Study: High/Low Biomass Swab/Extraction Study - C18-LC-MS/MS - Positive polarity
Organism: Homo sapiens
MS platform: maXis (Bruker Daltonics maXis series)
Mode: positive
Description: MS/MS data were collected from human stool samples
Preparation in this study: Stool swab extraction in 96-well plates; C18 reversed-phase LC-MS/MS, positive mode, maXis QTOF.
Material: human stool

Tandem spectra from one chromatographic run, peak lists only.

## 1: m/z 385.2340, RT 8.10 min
126.141 9
156.134 15
162.883 9
165.014 12
205.185 11
207.178 10
210.191 14
212.199 10
240.250 10
257.151 12
268.056 13
268.102 12
278.315 10
301.185 10
301.223 12
303.297 10
321.315 19
326.192 10
329.219 10
333.163 12
338.342 67
339.344 21
340.360 9
361.204 14
368.347 9
383.279 11
383.323 10
385.240 100

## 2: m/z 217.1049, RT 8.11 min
80.944 13
92.061 22
101.060 36
113.968 29
144.100 3
145.068 26
158.077 23
162.110 20
165.088 28
174.100 25
174.121 18
177.114 32
177.811 23
190.111 22
198.052 23
217.105 100

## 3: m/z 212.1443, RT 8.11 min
130.020 15
130.083 28
130.851 17
133.085 19
141.087 23
149.059 25
150.065 13
152.086 21
169.089 19
192.076 3
198.091 19
201.054 21
212.144 100

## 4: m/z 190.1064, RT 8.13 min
87.045 40
88.071 20
115.046 16
130.059 13
130.085 44
131.083 13
147.094 22
148.075 16
148.097 27
163.066 16
172.096 24
173.060 12
175.051 20
190.104 100

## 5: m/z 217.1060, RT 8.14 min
80.944 18
85.100 27
91.104 12
136.153 23
153.130 23
157.074 26
157.092 21
159.099 24
169.033 35
172.094 19
174.098 22
200.066 22
217.105 100

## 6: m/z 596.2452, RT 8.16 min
118.084 13
123.090 21
125.130 21
148.957 16
171.115 12
172.098 18
225.089 18
233.070 13
251.126 16
252.129 11
254.096 20
255.102 13
266.175 13
283.149 15
284.083 17
307.149 12
325.213 16
337.111 16
339.097 18
365.054 20
365.135 82
366.138 100
366.191 16
380.768 12
406.306 14
426.324 19
463.129 12
562.345 13

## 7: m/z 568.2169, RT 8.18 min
115.074 10
172.097 30
173.107 10
182.194 13
184.177 12
189.150 17
194.077 13
209.943 12
224.079 13
239.109 12
252.126 12
254.103 28
255.100 17
256.167 15
283.159 9
337.104 100
337.159 12
338.108 24
339.118 12
340.894 12
341.922 9
345.213 11
351.212 12
365.131 14
366.145 10
384.061 10
544.251 11
566.293 9

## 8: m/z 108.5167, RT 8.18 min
89.010 100

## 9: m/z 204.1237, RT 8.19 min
87.041 49
122.070 65
130.091 54
144.101 100
158.083 39
162.911 32
164.076 56
174.103 37
181.984 41
186.106 60
187.097 31
204.126 63

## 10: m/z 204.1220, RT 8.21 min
90.975 25
101.058 40
115.965 16
133.076 18
144.071 21
144.100 31
147.092 29
151.073 18
177.096 3
179.983 17
187.113 35
204.120 100

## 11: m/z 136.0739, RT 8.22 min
91.964 25
136.077 100

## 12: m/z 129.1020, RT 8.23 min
87.042 29
129.103 100

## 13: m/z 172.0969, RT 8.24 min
87.044 57
101.098 66
155.110 46
155.181 11
155.972 49
172.095 100

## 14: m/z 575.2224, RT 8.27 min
127.148 23
133.087 19
197.063 18
201.023 19
212.095 40
261.115 28
273.139 17
292.077 20
297.121 15
298.802 31
301.213 46
322.979 27
337.109 100
337.141 18
338.103 25
340.116 16
343.243 28
360.333 24
365.137 38
366.137 23
383.165 18
457.176 27
477.435 18
478.778 16
527.412 26
538.824 18
573.400 43
573.459 23

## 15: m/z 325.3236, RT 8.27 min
86.106 51
115.097 58
123.123 50
135.118 82
137.143 80
139.118 63
149.037 61
155.172 46
167.079 41
181.915 53
188.077 41
212.089 58
223.128 56
233.898 60
247.025 63
255.909 51
265.252 72
267.271 73
268.278 42
279.906 43
283.323 52
284.294 62
285.284 94
286.276 51
297.248 57
307.298 100
323.180 44
325.324 88

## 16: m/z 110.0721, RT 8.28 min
88.000 51
100.021 9
110.073 100

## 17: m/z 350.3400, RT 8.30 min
89.055 35
111.062 44
111.116 48
113.057 39
127.146 36
142.128 44
151.096 81
163.008 37
194.093 27
206.098 30
210.220 40
212.069 29
220.867 34
225.238 36
233.077 44
256.090 55
264.026 30
264.168 41
271.141 34
285.069 45
291.201 42
303.834 33
320.109 30
331.185 59
333.303 34
333.363 31
335.042 43
350.342 100

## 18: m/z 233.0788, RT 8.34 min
130.095 15
156.990 41
172.099 95
183.032 17
191.097 19
205.143 18
208.129 22
208.907 17
214.097 25
217.101 15
233.081 100

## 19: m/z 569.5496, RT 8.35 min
97.110 17
99.111 12
126.052 16
127.088 14
153.138 12
172.094 14
177.112 15
194.071 13
203.066 14
254.098 67
255.115 13
267.274 17
267.312 13
268.266 14
285.283 14
297.176 14
298.679 15
321.234 13
337.107 100
353.810 16
365.142 13
366.145 13
424.274 16
479.352 14
526.162 16
555.412 14
566.293 13
567.448 12

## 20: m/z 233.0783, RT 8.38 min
87.045 17
148.104 24
152.052 8
172.097 37
173.086 21
173.106 23
174.104 17
175.056 18
177.098 12
190.097 18
190.899 11
192.098 5
217.130 19
230.961 6
233.079 100

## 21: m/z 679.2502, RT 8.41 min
116.126 3
189.030 3
233.169 4
238.902 4
251.173 4
337.105 49
338.109 9
363.205 3
365.138 100
366.139 25
367.149 7
435.179 3
459.282 3
507.128 3
526.435 3
564.142 3
619.458 4
672.170 4
676.461 3
676.523 3
676.611 3
677.617 4

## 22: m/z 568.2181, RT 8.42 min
162.909 17
172.103 20
175.006 15
183.134 16
195.066 15
207.124 17
213.228 14
217.072 19
230.813 24
249.179 17
254.100 24
255.100 15
256.100 18
257.125 17
267.270 22
285.294 15
300.954 15
315.106 25
323.201 21
337.105 100
338.106 15
339.353 24
340.009 14
365.130 31
445.291 17
499.767 20
523.356 16
565.370 15

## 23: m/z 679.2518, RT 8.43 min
80.948 4
93.121 3
243.093 4
279.966 4
291.201 3
336.186 3
337.107 48
338.109 8
339.110 3
365.136 100
366.138 24
367.146 5
465.220 3

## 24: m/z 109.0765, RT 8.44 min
100.013 25
109.079 100

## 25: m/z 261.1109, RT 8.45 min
80.950 6
93.066 2
101.060 4
113.069 1
151.097 4
171.086 6
184.099 4
190.125 3
201.133 3
220.149 4
221.962 5
227.142 4
232.107 3
235.149 6
235.903 7
238.024 2
243.174 4
245.169 4
249.283 4
250.719 1
256.055 4
261.109 100

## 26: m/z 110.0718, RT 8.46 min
78.870 2
97.006 21
110.070 100

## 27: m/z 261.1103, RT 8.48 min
82.944 2
104.005 5
139.082 7
172.096 5
184.101 6
193.119 6
200.994 7
201.120 9
203.123 4
204.809 2
213.164 3
213.809 8
217.133 4
219.165 3
243.887 7
245.150 8
258.974 4
261.109 100

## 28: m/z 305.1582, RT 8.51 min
163.984 92
207.122 92
213.092 52
219.195 79
220.070 79
239.081 100
255.909 79
266.155 96
303.162 94

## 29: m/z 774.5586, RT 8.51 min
115.111 100
116.112 32
117.094 48
157.125 23
173.154 68
174.158 33
179.070 23
214.153 56
231.190 25
243.173 22
255.156 32
272.201 44
289.233 39
298.751 22
301.218 52
301.718 28
302.729 27
330.241 48
337.108 26
349.286 22
366.830 25
387.285 29
403.298 23
675.455 28
708.806 22
771.587 27
772.006 23
772.593 24

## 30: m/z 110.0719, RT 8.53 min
93.048 18
110.072 100

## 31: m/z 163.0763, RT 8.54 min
80.953 5
88.073 20
105.038 100
117.038 52
117.961 44
122.055 65
123.097 71
145.076 53
147.092 52
163.078 86

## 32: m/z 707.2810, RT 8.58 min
125.025 7
184.071 6
196.179 10
215.032 8
219.207 6
301.127 8
338.121 10
345.224 6
359.201 6
363.221 5
364.264 7
365.137 100
366.138 36
366.312 8
367.139 9
367.257 5
368.027 5
370.051 7
371.180 6
392.803 6
402.237 6
535.437 6
648.476 8
684.750 6
703.516 6
704.536 8
705.545 6
707.273 5

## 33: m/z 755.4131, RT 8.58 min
97.102 13
105.036 21
115.112 16
133.085 17
195.061 18
215.152 17
243.103 14
268.952 13
279.125 13
329.194 13
337.104 38
338.325 17
360.321 12
361.201 14
365.138 100
366.145 21
382.795 17
418.353 14
438.262 14
438.462 14
440.972 26
644.357 13
697.624 14
710.289 13
751.986 15
752.492 14
753.317 12
753.836 12

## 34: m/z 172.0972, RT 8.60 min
87.048 100
104.035 69
148.976 71
153.958 84
172.094 82

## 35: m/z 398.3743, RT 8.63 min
88.076 64
97.102 43
113.128 50
125.083 43
153.063 47
163.109 56
168.147 46
177.162 44
185.883 43
206.123 47
214.042 44
231.097 49
254.108 45
303.299 75
321.317 44
322.322 45
329.262 43
337.103 52
338.341 100
339.344 42
346.988 48
352.354 44
359.302 53
360.316 58
379.313 52
382.200 76
396.129 45
396.375 58

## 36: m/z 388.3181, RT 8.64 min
87.046 10
149.020 15
167.035 9
173.078 10
184.981 16
188.058 15
188.088 13
189.114 13
221.745 8
221.962 12
254.102 16
266.928 15
279.158 7
306.136 15
331.039 8
345.216 15
348.078 3
352.151 11
367.252 18
369.347 10
388.314 100

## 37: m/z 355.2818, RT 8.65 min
101.028 18
111.061 11
124.071 10
135.116 14
163.144 9
165.088 13
171.148 12
172.097 15
195.180 11
216.928 11
240.087 15
244.083 16
265.167 15
281.215 9
295.290 9
298.019 12
303.305 10
309.285 14
311.183 11
312.169 9
312.320 9
321.320 11
338.347 10
353.077 8
353.185 8
353.253 13
353.351 17
355.279 100

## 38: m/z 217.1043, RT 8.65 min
80.949 10
85.958 13
90.979 9
135.074 10
136.936 11
146.100 7
149.000 6
158.090 8
158.961 11
159.082 12
160.084 6
161.104 7
172.094 3
174.095 11
175.122 13
175.983 12
181.060 13
217.105 100

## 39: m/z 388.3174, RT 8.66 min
149.029 5
172.096 6
184.887 5
251.019 9
253.171 1
254.107 13
270.059 9
283.266 8
284.810 8
286.003 4
288.209 6
303.837 5
305.302 7
319.842 5
330.833 3
342.311 16
342.341 1
343.311 10
345.209 6
345.235 7
347.292 5
349.073 8
371.231 7
381.198 10
386.241 7
386.316 14
386.738 6
388.318 100

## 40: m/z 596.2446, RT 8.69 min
103.073 11
124.089 12
139.097 9
162.992 9
172.098 11
179.107 9
184.890 9
185.889 9
231.194 10
243.224 14
254.100 18
274.142 9
281.155 9
294.055 11
312.173 9
365.136 100
366.141 29
367.139 9
422.327 9
424.336 12
428.746 9
429.285 9
461.932 9
551.324 11
571.376 9
587.909 16
593.359 9
594.416 9

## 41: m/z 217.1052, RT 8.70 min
80.950 9
158.085 13
160.001 1
172.100 12
183.883 5
198.102 6
198.136 14
199.131 11
217.106 100

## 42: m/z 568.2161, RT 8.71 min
101.088 9
113.137 9
162.997 10
172.095 16
184.883 10
199.097 8
211.134 9
248.931 9
254.102 16
255.101 17
265.167 8
337.013 9
337.106 100
337.952 10
338.108 36
340.750 11
353.122 8
357.158 10
362.922 11
365.136 10
435.341 9
437.185 8
522.783 8
547.535 9
551.415 9
565.341 8
565.385 10
566.614 13

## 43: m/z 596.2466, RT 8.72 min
117.051 10
136.083 8
172.096 10
173.162 9
193.006 10
194.074 8
224.076 8
231.058 7
252.135 10
252.208 8
254.101 28
256.119 10
281.135 9
281.175 9
328.343 7
337.105 17
354.353 10
357.221 7
365.136 100
365.206 13
366.134 18
367.138 8
368.442 8
419.183 9
482.286 8
514.853 7
530.910 7
593.582 9

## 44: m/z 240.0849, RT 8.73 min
87.046 46
95.083 19
105.129 9
118.088 26
133.090 17
135.069 31
137.138 18
158.083 42
163.056 19
163.079 17
172.098 49
172.948 24
173.102 31
175.101 22
187.127 33
195.102 26
196.048 21
197.127 11
198.088 14
201.119 18
230.019 9
240.083 100

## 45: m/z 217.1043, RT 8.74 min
80.948 20
82.942 15
104.991 2
107.056 24
117.958 20
128.046 24
135.093 19
135.923 20
137.087 25
143.076 16
157.993 23
158.093 26
160.084 17
161.066 18
163.129 6
172.100 20
177.112 15
183.923 29
187.127 18
200.122 21
217.105 100

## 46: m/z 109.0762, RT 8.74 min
93.058 25
109.076 100

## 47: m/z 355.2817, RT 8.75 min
156.062 20
173.003 18
178.049 23
190.100 20
193.122 22
193.166 16
197.071 22
217.081 21
221.237 16
222.128 16
224.079 16
226.954 18
236.933 24
254.055 27
273.056 20
295.129 16
297.203 15
297.285 17
298.301 21
312.321 16
320.262 20
337.294 14
338.348 16
349.998 13
351.234 23
353.313 21
353.354 39
355.279 100

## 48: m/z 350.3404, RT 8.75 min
98.108 15
109.098 12
113.097 9
151.098 22
152.030 19
166.155 15
172.094 12
198.186 9
224.100 20
235.119 20
240.087 7
240.966 11
244.130 12
252.239 11
259.118 13
262.126 13
264.193 7
282.132 13
289.998 21
303.266 15
307.142 19
309.338 17
321.305 13
332.195 15
333.203 12
333.322 15
348.278 16
350.343 100

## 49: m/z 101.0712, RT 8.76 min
76.914 3
101.071 100

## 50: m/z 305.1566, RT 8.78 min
80.948 15
100.043 27
100.077 17
136.072 11
162.997 12
185.986 2
199.169 18
207.100 17
210.993 15
213.092 11
220.082 10
225.085 20
244.944 5
247.137 16
247.884 17
276.328 2
286.282 8
287.137 16
288.165 17
289.239 7
303.113 9
305.153 100

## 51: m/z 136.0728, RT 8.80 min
91.055 34
92.025 28
136.075 100
